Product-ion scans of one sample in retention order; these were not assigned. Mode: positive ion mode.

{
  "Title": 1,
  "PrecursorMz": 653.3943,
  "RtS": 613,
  "mz": [191.002,193.127,271.211,319.228,323.305,327.235,332.272,333.245,342.211,347.235,351.165,351.254,352.258,355.196,357.243,359.256,360.258,366.192,391.258,595.386,651.453,653.397],
  "intensity": [5,7,6,12,5,10,5,7,7,5,6,25,5,7,6,6,6,5,6,8,5,100]
}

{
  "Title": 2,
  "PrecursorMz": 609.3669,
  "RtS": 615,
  "mz": [147.113,175.151,203.143,313.167,313.219,315.212,319.224,339.276,341.146,357.286,375.298,431.246,447.231,447.282,448.219,449.217,449.247,484.287,487.299,551.347,606.408,609.368],
  "intensity": [9,7,5,5,10,6,6,11,5,12,7,7,12,7,6,6,6,5,6,16,7,100]
}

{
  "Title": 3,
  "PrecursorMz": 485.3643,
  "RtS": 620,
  "mz": [107.087,113.065,119.088,131.120,140.030,145.109,171.111,175.117,180.015,189.085,215.191,240.096,250.195,255.261,287.130,321.280,321.344,328.179,481.270,482.348,483.340,485.363],
  "intensity": [5,5,5,6,6,5,5,11,5,5,5,5,5,5,5,15,5,5,5,9,11,100]
}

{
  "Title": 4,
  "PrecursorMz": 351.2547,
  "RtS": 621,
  "mz": [95.089,98.976,131.000,149.105,157.106,160.040,165.091,171.030,175.989,183.097,189.117,191.952,223.108,228.106,230.122,233.068,233.162,251.130,285.234,332.297,349.238,351.254],
  "intensity": [10,10,17,10,11,11,12,9,11,10,10,9,9,10,12,10,10,9,14,11,11,100]
}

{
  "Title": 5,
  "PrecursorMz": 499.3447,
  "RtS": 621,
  "mz": [97.104,123.048,165.094,166.096,175.220,181.107,186.129,187.073,195.029,291.244,313.224,317.243,335.259,336.259,351.230,481.334,481.433,482.337,483.339,496.315,497.361,499.343],
  "intensity": [1,1,4,2,1,1,1,3,1,1,1,2,13,3,1,23,1,8,2,1,2,100]
}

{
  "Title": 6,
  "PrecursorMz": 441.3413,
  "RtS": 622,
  "mz": [109.100,121.101,133.105,137.097,140.070,147.120,149.099,149.133,159.121,165.092,166.096,173.134,179.152,185.010,189.138,201.164,203.188,211.141,215.055,215.177,250.177,357.229],
  "intensity": [4,5,4,9,18,3,5,4,5,100,16,4,4,4,4,4,3,3,4,3,3,4]
}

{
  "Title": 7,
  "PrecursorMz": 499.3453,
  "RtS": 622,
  "mz": [145.106,164.086,165.091,166.092,167.102,187.074,205.083,317.245,318.249,335.259,336.265,337.268,339.231,479.306,480.328,481.333,481.405,482.336,483.338,496.349,497.363,499.345],
  "intensity": [1,1,3,2,2,2,1,4,1,22,7,2,1,1,2,40,1,10,3,1,2,100]
}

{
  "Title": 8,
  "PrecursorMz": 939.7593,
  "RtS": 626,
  "mz": [155.069,173.082,321.211,337.199,338.215,339.223,340.233,355.213,357.232,358.236,375.244,376.251,499.348,637.400,637.474,639.493,639.600,640.494,640.671,641.501,641.634,642.423],
  "intensity": [4,4,5,4,4,23,4,3,46,12,22,4,4,4,4,100,6,46,3,12,4,4]
}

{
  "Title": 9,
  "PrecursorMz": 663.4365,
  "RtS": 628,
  "mz": [63.024,207.097,227.080,304.049,327.228,328.234,337.174,339.229,359.259,360.262,361.190,361.263,362.765,363.183,363.241,375.236,392.184,404.194,438.347,605.428,606.428,663.438],
  "intensity": [3,3,5,3,5,6,3,3,7,9,3,5,3,3,4,3,4,3,3,5,4,100]
}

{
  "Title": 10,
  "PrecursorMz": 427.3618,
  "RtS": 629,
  "mz": [109.103,119.087,121.106,123.119,133.102,135.082,135.118,137.096,159.119,161.132,165.093,166.094,173.136,175.150,177.093,177.165,193.164,203.180,205.126,333.218,339.221,339.281],
  "intensity": [3,4,3,4,4,4,4,7,3,4,100,10,4,5,4,4,3,3,13,4,4,4]
}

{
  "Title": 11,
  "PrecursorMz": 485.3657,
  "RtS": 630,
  "mz": [113.067,121.100,133.100,145.110,147.118,183.116,184.135,187.075,207.028,253.198,321.280,322.283,323.278,333.218,357.225,375.218,459.361,482.309,482.400,482.999,483.340,485.365],
  "intensity": [1,2,2,1,2,1,2,2,1,2,9,3,2,2,2,1,1,1,2,1,2,100]
}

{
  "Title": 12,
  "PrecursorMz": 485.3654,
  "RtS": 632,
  "mz": [109.071,144.076,145.098,156.039,159.123,173.100,185.132,187.074,217.033,217.151,243.143,284.151,298.192,308.715,310.688,315.193,321.280,322.286,335.166,365.150,483.357,485.366],
  "intensity": [3,5,5,4,4,5,4,4,4,4,4,4,4,3,3,5,13,4,4,3,7,100]
}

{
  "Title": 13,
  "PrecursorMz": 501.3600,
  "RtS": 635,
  "mz": [106.069,165.090,177.163,189.165,199.917,237.147,253.171,269.240,277.181,309.187,310.089,321.210,335.250,352.107,366.154,373.240,374.216,463.365,497.354,498.367,499.352,501.361],
  "intensity": [2,2,2,2,2,3,2,2,2,2,2,4,2,2,2,2,2,2,2,3,6,100]
}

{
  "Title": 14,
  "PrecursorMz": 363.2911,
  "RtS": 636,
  "mz": [90.975,99.059,143.040,151.098,151.120,160.119,162.117,169.123,171.121,178.133,181.126,185.118,191.133,196.005,199.132,238.004,241.191,270.713,275.141,325.190,361.242,363.291],
  "intensity": [12,15,12,12,13,15,20,14,13,21,14,15,12,13,28,13,12,16,14,14,21,100]
}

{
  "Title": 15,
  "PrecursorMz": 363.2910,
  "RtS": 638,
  "mz": [98.979,112.991,119.050,148.977,151.110,152.106,160.119,162.068,167.127,169.123,170.124,178.126,179.072,191.047,199.138,208.142,215.041,216.083,275.156,285.019,361.243,363.291],
  "intensity": [15,12,13,14,20,12,13,15,11,12,13,22,13,12,12,12,13,12,12,12,13,100]
}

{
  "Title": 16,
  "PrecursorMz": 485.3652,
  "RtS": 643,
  "mz": [119.000,141.134,166.097,175.120,211.771,309.229,320.700,321.278,321.325,322.100,322.279,331.374,333.167,336.871,355.210,355.231,356.213,359.196,407.261,468.247,468.871,485.364],
  "intensity": [2,3,2,2,2,2,2,21,2,2,3,2,2,2,6,3,3,3,2,3,2,100]
}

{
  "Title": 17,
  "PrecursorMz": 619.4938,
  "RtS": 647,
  "mz": [321.243,322.247,323.250,540.014],
  "intensity": [100,23,3,2]
}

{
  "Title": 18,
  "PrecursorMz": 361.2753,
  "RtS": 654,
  "mz": [98.976,123.116,133.967,135.114,136.117,147.120,149.074,149.101,168.114,171.004,177.127,189.125,190.124,198.132,214.170,237.130,277.111,324.369,335.224,337.218,358.770,361.274],
  "intensity": [9,6,6,9,5,7,7,5,5,6,8,13,11,10,5,5,6,5,6,5,5,100]
}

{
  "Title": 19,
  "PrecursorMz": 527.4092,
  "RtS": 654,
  "mz": [98.976,107.088,123.123,149.129,159.000,189.123,198.129,199.130,200.122,207.135,208.145,321.282,327.210,335.225,358.267,358.341,358.768,359.269,359.772,360.287,377.239,378.246],
  "intensity": [18,4,4,7,3,65,100,5,7,17,5,4,5,5,75,4,27,18,4,5,22,5]
}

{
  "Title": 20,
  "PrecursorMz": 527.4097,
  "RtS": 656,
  "mz": [95.084,98.977,116.988,165.090,177.124,179.184,189.121,189.160,198.128,199.134,200.115,207.135,321.282,335.226,358.266,358.766,359.224,359.267,359.781,360.266,377.241,378.244],
  "intensity": [5,21,5,7,16,4,65,6,100,7,7,22,6,9,85,36,4,15,8,6,24,8]
}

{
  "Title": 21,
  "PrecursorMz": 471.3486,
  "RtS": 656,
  "mz": [105.067,126.098,145.105,157.058,163.113,167.037,173.055,185.028,193.143,195.093,214.979,237.964,256.173,267.127,321.281,359.045,378.259,438.351,439.442,452.188,469.346,471.349],
  "intensity": [3,4,4,3,4,3,3,3,3,3,4,4,3,3,17,3,4,4,4,3,4,100]
}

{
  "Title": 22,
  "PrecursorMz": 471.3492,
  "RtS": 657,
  "mz": [137.135,140.053,159.118,179.082,185.128,223.066,233.145,242.197,251.165,261.106,264.243,278.098,288.159,321.281,322.282,329.271,341.234,361.267,369.287,377.243,427.330,471.349],
  "intensity": [10,6,6,7,6,7,6,6,14,6,6,8,6,8,7,6,7,6,6,6,6,100]
}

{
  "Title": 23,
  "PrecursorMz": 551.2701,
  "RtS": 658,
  "mz": [377.240,408.229,423.259,450.250,451.253,452.262,463.210,464.216,477.237,478.245,495.279,496.282,508.254,522.263,523.275,524.279,524.338,525.284,536.247,537.252,549.384,551.271],
  "intensity": [3,3,3,3,7,4,6,3,3,3,13,3,4,4,36,15,3,6,4,3,3,100]
}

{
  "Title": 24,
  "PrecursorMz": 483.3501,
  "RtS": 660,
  "mz": [113.063,114.869,132.057,150.101,165.089,165.973,171.025,178.023,178.054,231.214,234.143,319.263,321.276,322.277,335.259,357.289,371.226,377.235,397.276,481.322,481.373,483.349],
  "intensity": [8,6,5,7,5,5,8,6,6,5,5,22,6,8,5,15,5,10,12,8,19,100]
}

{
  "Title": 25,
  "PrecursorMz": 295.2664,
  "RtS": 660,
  "mz": [93.972,95.052,96.053,98.015,105.071,109.062,109.098,113.062,114.064,115.967,117.958,121.104,130.048,134.064,148.122,151.103,154.986,155.159,178.089,189.046,205.073,231.224],
  "intensity": [10,43,10,9,13,10,9,100,16,14,16,11,9,8,10,10,9,9,9,9,9,9]
}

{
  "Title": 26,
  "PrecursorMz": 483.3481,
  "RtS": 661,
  "mz": [131.086,149.095,149.136,162.144,166.078,181.096,218.036,227.179,256.129,276.159,319.265,321.281,322.292,327.201,342.245,359.275,384.307,397.272,427.438,480.331,481.352,483.349],
  "intensity": [10,16,12,11,10,12,10,10,11,11,48,21,14,10,11,16,13,31,11,26,17,100]
}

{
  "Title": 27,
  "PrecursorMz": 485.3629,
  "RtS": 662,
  "mz": [102.948,111.081,121.106,143.088,158.067,191.072,196.119,221.161,228.031,248.090,267.091,273.027,284.878,321.276,322.275,338.771,348.432,364.801,399.297,483.346,483.471,485.364],
  "intensity": [14,12,12,14,15,12,12,12,13,12,14,13,14,55,17,13,13,14,12,74,13,100]
}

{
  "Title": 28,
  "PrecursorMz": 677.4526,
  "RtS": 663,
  "mz": [157.126,185.131,187.777,261.163,272.239,321.245,322.247,345.204,348.220,375.258,377.269,399.317,405.213,415.785,436.680,470.327,482.069,539.698,551.071,572.736,675.411,677.456],
  "intensity": [11,10,9,9,11,11,11,15,9,11,12,11,11,9,10,10,10,11,10,9,13,100]
}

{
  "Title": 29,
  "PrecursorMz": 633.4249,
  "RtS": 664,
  "mz": [145.111,149.106,255.226,314.173,315.209,316.128,316.230,318.078,319.245,327.225,332.232,341.225,354.132,368.260,391.735,403.395,462.142,517.305,575.406,625.846,631.443,633.424],
  "intensity": [6,6,6,6,10,6,6,7,7,19,6,6,7,7,6,6,6,6,10,7,14,100]
}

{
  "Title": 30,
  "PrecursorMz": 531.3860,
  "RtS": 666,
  "mz": [91.965,112.074,123.120,163.160,164.004,178.981,181.115,186.109,220.025,231.051,264.922,269.096,273.178,279.250,283.196,308.976,317.107,333.229,344.661,471.248,471.401,531.390],
  "intensity": [8,8,10,10,9,9,8,9,8,8,8,8,8,9,8,9,8,14,8,10,8,100]
}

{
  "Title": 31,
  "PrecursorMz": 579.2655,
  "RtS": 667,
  "mz": [147.086,162.090,185.088,244.099,265.256,273.184,376.977,433.221,433.769,462.252,462.317,478.223,490.251,507.256,507.566,534.764,535.275,536.227,536.278,537.280,576.445,577.441],
  "intensity": [5,5,5,7,5,5,4,6,5,5,5,4,8,5,5,6,100,5,41,16,5,13]
}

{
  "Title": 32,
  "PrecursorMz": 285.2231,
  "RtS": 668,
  "mz": [95.089,107.081,119.089,129.073,130.997,135.117,147.116,157.113,159.081,161.110,162.101,163.115,173.097,173.135,201.121,205.170,211.161,215.149,237.204,241.158,243.221,285.223],
  "intensity": [9,9,9,9,12,9,10,12,22,10,10,11,16,9,12,10,11,11,9,9,9,100]
}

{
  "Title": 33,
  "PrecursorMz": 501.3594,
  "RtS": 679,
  "mz": [139.074,141.085,181.131,191.107,207.142,229.028,246.237,281.186,286.185,290.715,301.162,303.176,320.176,355.123,403.223,440.105,452.201,459.343,462.847,482.366,499.339,501.358],
  "intensity": [4,4,4,5,4,4,5,4,5,5,5,6,4,4,5,4,5,4,5,4,13,100]
}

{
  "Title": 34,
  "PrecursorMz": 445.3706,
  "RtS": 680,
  "mz": [137.096,149.097,165.092,166.095,177.093,189.091,191.105,203.106,204.111,205.122,217.122],
  "intensity": [8,4,100,13,6,4,2,13,3,2,3]
}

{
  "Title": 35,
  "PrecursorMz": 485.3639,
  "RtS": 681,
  "mz": [127.075,134.054,140.958,150.041,150.058,151.085,161.138,196.940,203.176,215.073,225.062,269.706,270.153,322.303,329.180,401.169,414.116,423.222,452.363,482.381,483.350,485.365],
  "intensity": [8,9,8,8,9,9,9,9,9,10,8,9,8,8,9,8,8,8,8,11,14,100]
}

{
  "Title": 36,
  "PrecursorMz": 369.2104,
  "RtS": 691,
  "mz": [95.093,128.944,133.002,134.943,145.033,150.090,157.048,163.069,177.050,183.191,202.056,204.959,213.054,216.985,225.089,234.992,235.023,244.070,327.234,334.689,367.256,369.209],
  "intensity": [10,8,10,8,18,8,8,10,15,9,8,8,8,10,10,17,9,10,18,10,9,100]
}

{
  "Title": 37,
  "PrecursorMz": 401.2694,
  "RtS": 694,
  "mz": [93.080,105.072,107.072,121.099,155.104,164.932,203.182,213.014,215.096,236.149,249.937,258.226,278.141,278.214,279.130,285.690,288.243,297.217,318.141,341.247,358.188,401.269],
  "intensity": [10,12,11,22,11,10,13,11,14,11,11,13,25,11,11,16,14,13,12,17,13,100]
}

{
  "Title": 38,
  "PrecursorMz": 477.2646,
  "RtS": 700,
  "mz": [122.075,147.122,149.103,149.130,155.030,165.092,167.033,176.155,191.115,192.971,204.024,206.051,211.002,226.149,240.139,244.077,257.071,305.141,402.680,421.358,461.422,477.264],
  "intensity": [10,10,12,8,10,9,9,7,7,7,8,8,7,8,9,8,11,8,9,9,19,100]
}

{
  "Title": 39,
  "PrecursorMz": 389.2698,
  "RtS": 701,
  "mz": [97.131,143.978,152.081,175.083,181.940,194.039,201.167,205.096,217.133,231.137,241.268,246.152,255.210,279.037,281.079,288.155,306.138,328.240,339.228,353.084,371.202,389.269],
  "intensity": [10,11,9,11,10,11,9,9,12,9,11,10,10,12,9,11,10,10,10,10,11,100]
}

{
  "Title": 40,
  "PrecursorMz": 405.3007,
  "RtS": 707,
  "mz": [98.040,121.101,142.926,145.065,146.024,147.131,174.938,190.127,191.008,200.184,203.170,206.076,211.086,213.025,249.080,273.943,286.154,288.246,339.220,361.228,365.241,405.302],
  "intensity": [10,10,9,11,9,8,8,10,8,10,10,9,9,9,9,10,9,9,11,8,8,100]
}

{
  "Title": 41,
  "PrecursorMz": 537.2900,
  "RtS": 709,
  "mz": [107.087,123.951,173.116,191.860,377.224,403.240,422.245,423.251,437.277,450.230,457.348,465.306,477.366,493.237,494.279,508.268,509.291,510.296,521.271,522.268,524.273,537.290],
  "intensity": [5,5,5,5,5,5,14,5,12,5,8,8,5,5,5,5,53,33,5,6,5,100]
}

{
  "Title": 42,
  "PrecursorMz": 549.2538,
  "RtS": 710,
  "mz": [133.094,134.089,135.133,158.960,165.123,191.153,193.142,239.001,246.967,253.042,309.143,355.958,370.888,476.280,490.218,516.791,521.264,522.274,522.342,547.227,547.372,549.252],
  "intensity": [6,7,7,5,8,6,5,8,6,5,6,6,6,6,7,7,6,9,7,7,7,100]
}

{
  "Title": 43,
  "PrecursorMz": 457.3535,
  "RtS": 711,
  "mz": [105.078,125.024,133.103,139.987,141.969,167.098,185.127,200.997,201.126,228.048,232.106,239.025,243.031,261.150,281.099,283.249,296.067,325.903,401.304,405.805,438.437,457.355],
  "intensity": [9,9,11,9,9,9,10,9,14,9,9,9,9,9,9,9,9,10,13,9,9,100]
}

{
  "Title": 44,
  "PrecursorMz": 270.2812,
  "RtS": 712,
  "mz": [97.985,102.094,109.102,121.123,123.114,131.085,135.972,144.097,145.125,149.095,161.042,169.096,170.103,176.118,186.182,201.123,215.189,226.092,252.274,255.216,258.194,270.279],
  "intensity": [11,11,10,13,12,16,10,11,14,11,10,10,10,14,11,11,10,10,12,12,13,100]
}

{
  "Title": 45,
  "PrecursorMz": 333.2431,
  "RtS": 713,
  "mz": [44.985,81.967,107.064,109.124,117.959,119.080,135.119,144.905,147.116,161.072,162.985,163.010,188.142,199.069,203.139,233.128,254.832,255.880,267.166,330.123,331.206,333.245],
  "intensity": [7,8,8,7,9,9,10,11,8,8,7,7,7,7,8,7,7,9,8,7,8,100]
}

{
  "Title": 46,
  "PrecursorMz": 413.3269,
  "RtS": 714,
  "mz": [104.966,110.069,135.121,151.078,158.079,163.165,170.041,173.996,182.055,201.006,208.946,213.083,226.897,239.096,259.083,273.782,300.189,341.146,345.185,375.273,380.408,413.326],
  "intensity": [11,14,11,11,12,11,11,12,14,11,12,11,11,12,11,11,14,11,11,11,11,100]
}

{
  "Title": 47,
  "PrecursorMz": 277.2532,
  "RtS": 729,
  "mz": [46.055,63.928,95.048,128.018,148.088,149.023,152.972,155.969,165.036,165.128,173.045,174.142,177.170,187.031,189.002,189.158,189.182,194.083,210.116,214.906,238.110,275.232],
  "intensity": [13,12,18,13,11,100,13,13,14,11,11,12,12,12,11,12,11,11,11,12,12,17]
}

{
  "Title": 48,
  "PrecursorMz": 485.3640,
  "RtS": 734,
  "mz": [150.005,155.005,165.086,190.181,213.780,218.946,222.131,241.191,276.723,279.003,294.779,309.129,328.099,335.248,338.053,352.998,353.177,373.961,409.341,418.508,470.347,485.364],
  "intensity": [2,2,3,2,2,2,2,3,3,2,2,2,3,3,2,2,3,2,3,3,3,100]
}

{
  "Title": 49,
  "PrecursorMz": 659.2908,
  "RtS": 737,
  "mz": [122.057,206.184,210.110,229.139,237.056,264.065,297.964,303.272,309.063,309.318,326.154,335.258,344.272,372.198,438.285,456.394,476.059,525.868,526.178,633.235,639.318,659.291],
  "intensity": [4,5,4,6,4,4,4,5,4,5,4,10,4,4,4,4,4,4,5,4,4,100]
}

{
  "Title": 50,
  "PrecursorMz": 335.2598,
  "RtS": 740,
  "mz": [51.049,76.908,107.975,109.066,124.882,151.010,159.118,175.009,179.141,188.153,189.018,200.147,215.183,221.232,229.202,229.979,242.901,247.045,265.026,273.233,333.148,335.257],
  "intensity": [6,5,5,5,5,6,6,8,5,6,8,6,6,7,6,5,6,6,6,5,5,100]
}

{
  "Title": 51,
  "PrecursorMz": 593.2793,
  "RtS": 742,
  "mz": [124.079,127.104,169.016,180.105,188.063,199.037,273.203,283.135,308.906,313.259,335.251,343.160,354.902,449.236,459.267,460.225,476.549,533.254,534.261,535.271,590.403,593.280],
  "intensity": [7,7,7,7,7,7,7,10,7,8,9,10,7,7,8,9,8,22,13,12,8,100]
}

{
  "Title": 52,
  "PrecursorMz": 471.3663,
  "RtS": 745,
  "mz": [133.103,145.099,156.078,166.085,171.006,187.030,201.027,212.057,225.113,259.217,276.023,286.207,292.962,325.254,327.178,332.220,343.215,344.236,359.673,412.003,469.370,471.369],
  "intensity": [9,8,8,8,9,11,8,7,8,9,8,8,8,7,9,11,8,7,8,7,17,100]
}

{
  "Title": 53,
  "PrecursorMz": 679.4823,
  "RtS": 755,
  "mz": [108.084,117.088,144.068,175.133,186.121,233.175,313.201,350.222,351.225,389.255,400.760,409.263,409.773,438.289,447.288,467.305,467.813,487.324,496.332,505.337,506.327,545.366],
  "intensity": [33,30,35,32,33,36,40,37,40,61,26,38,33,50,100,61,29,31,51,51,34,36]
}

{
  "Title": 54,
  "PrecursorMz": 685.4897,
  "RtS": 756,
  "mz": [157.105,175.136,179.066,186.123,195.147,232.113,234.118,255.167,389.257,409.272,409.773,438.278,438.793,439.292,447.299,448.285,496.323,505.342,554.370,583.415,621.421,679.464],
  "intensity": [70,46,44,38,46,56,39,47,61,77,45,57,66,41,47,39,59,48,46,42,86,100]
}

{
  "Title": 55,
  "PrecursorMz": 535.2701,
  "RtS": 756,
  "mz": [145.065,159.080,254.928,269.937,278.975,332.082,352.964,435.255,436.267,438.300,447.216,450.223,463.285,506.230,507.279,507.341,508.269,509.293,509.384,520.256,522.243,535.273],
  "intensity": [4,4,5,6,5,4,4,11,7,4,5,6,4,4,12,4,8,8,4,5,4,100]
}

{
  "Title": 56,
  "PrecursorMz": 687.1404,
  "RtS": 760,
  "mz": [108.082,186.126,313.198,327.237,351.223,380.240,380.753,383.217,389.259,409.267,438.292,447.297,448.291,467.310,496.827,505.336,525.853,553.363,554.378,563.374,679.459,687.141],
  "intensity": [17,16,23,18,16,16,21,22,22,24,36,28,17,22,20,24,21,17,18,18,26,100]
}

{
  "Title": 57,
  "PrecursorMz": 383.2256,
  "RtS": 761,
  "mz": [114.092,114.963,118.950,128.101,135.041,135.122,151.024,156.138,156.170,166.180,193.126,194.060,204.192,298.717,299.969,303.303,320.130,321.137,321.313,322.346,338.336,383.226],
  "intensity": [3,4,4,7,3,6,4,4,4,4,3,3,4,3,4,6,3,4,6,4,8,100]
}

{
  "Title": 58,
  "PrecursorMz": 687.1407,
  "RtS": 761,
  "mz": [117.092,157.103,186.121,325.213,327.233,331.210,380.241,380.741,383.226,389.251,408.258,409.272,409.770,429.278,447.293,467.310,525.352,554.876,563.363,621.423,679.464,687.141],
  "intensity": [19,15,26,15,24,24,25,15,26,25,16,34,29,18,35,43,15,16,30,17,16,100]
}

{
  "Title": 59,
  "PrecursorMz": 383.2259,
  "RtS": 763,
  "mz": [53.907,100.076,113.967,131.084,135.119,147.112,153.123,153.145,163.150,177.166,192.006,206.982,210.148,224.797,250.082,296.964,297.962,312.217,321.318,339.344,381.331,383.224],
  "intensity": [6,7,5,6,7,6,5,6,6,8,5,6,6,5,7,5,6,6,7,5,8,100]
}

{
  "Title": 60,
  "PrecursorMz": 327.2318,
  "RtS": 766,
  "mz": [95.087,97.104,118.967,120.999,122.099,126.878,135.124,148.085,183.113,189.008,195.126,195.951,209.167,215.888,217.878,224.195,226.167,268.151,284.301,291.339,311.076,327.234],
  "intensity": [11,12,9,10,9,10,11,11,11,10,10,11,12,10,9,11,13,10,15,12,12,100]
}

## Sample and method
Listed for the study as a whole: Homo sapiens, Rattus norvegicus
Mass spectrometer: maXis
Preparation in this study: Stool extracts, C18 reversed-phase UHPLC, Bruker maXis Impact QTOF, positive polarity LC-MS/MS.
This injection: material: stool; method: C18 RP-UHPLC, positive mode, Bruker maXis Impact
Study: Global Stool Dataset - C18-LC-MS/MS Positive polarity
